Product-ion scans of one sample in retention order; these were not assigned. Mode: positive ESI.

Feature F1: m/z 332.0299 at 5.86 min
143.9411:8 145.9391:7 171.9353:100 173.0783:23 173.9332:83 200.9612:8 202.9594:7 231.0938:8 243.0937:44 244.0960:6

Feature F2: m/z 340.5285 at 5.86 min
143.9409:10 145.9389:9 148.0837:6 171.9352:100 173.9332:90 199.0935:7 241.1145:10 325.0286:8 326.0274:17 327.0267:8

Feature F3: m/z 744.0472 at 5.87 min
122.0671:18 148.0819:71 160.0814:21 177.1076:63 207.0478:100 245.0625:13 348.0349:10 350.0331:10 573.1016:8 742.0292:42

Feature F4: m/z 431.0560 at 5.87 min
92.0461:6 122.0677:9 134.0666:100 151.0925:38 171.9334:33 173.0761:10 173.9313:25 243.0909:33 399.9277:13 401.9261:14

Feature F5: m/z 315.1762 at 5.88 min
143.9394:9 145.0924:9 145.9372:14 148.0818:11 158.0820:6 163.0670:16 171.9333:85 173.9312:100 174.9344:18 239.1171:6

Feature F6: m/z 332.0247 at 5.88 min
143.9393:8 145.9372:7 171.9332:100 173.0763:26 173.9312:87 200.9590:9 202.9572:8 231.0911:10 243.0908:47 244.0932:6

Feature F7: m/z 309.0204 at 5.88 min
143.9393:11 145.9372:7 148.0817:28 171.9332:100 172.9365:5 173.9311:60 189.1071:5 201.1068:5 231.1275:5 303.1577:9

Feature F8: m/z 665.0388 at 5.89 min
231.0914:18 242.1068:22 243.0909:100 245.1059:14 257.1061:52 274.1323:19 431.0445:26 433.0427:23 445.0576:14 663.0226:20

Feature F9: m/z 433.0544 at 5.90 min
109.0723:7 134.0664:100 148.0822:7 151.0923:45 171.9329:25 173.0755:9 173.9309:23 243.0907:21 399.9272:7 401.9239:17

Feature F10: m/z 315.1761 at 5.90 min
143.9391:9 145.0923:8 145.9369:14 148.0817:13 149.0844:5 163.0669:17 171.9330:67 173.9309:100 174.9341:21 239.1169:6

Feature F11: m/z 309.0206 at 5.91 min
143.9390:11 145.9370:8 148.0815:28 171.9330:100 172.9362:5 173.9309:60 189.1067:5 201.1064:5 231.1273:5 303.1576:9

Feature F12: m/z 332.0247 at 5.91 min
143.9390:8 145.9368:7 171.9329:100 172.9361:5 173.0757:21 173.9307:83 200.9585:7 202.9565:7 231.0909:8 243.0904:37

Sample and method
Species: Agelas (sponge)
Material: frozen sponge tissue
Method: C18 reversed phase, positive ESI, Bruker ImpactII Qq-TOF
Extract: dichloromethane-methanol (1:1)
Setting: Solomon Islands
Study: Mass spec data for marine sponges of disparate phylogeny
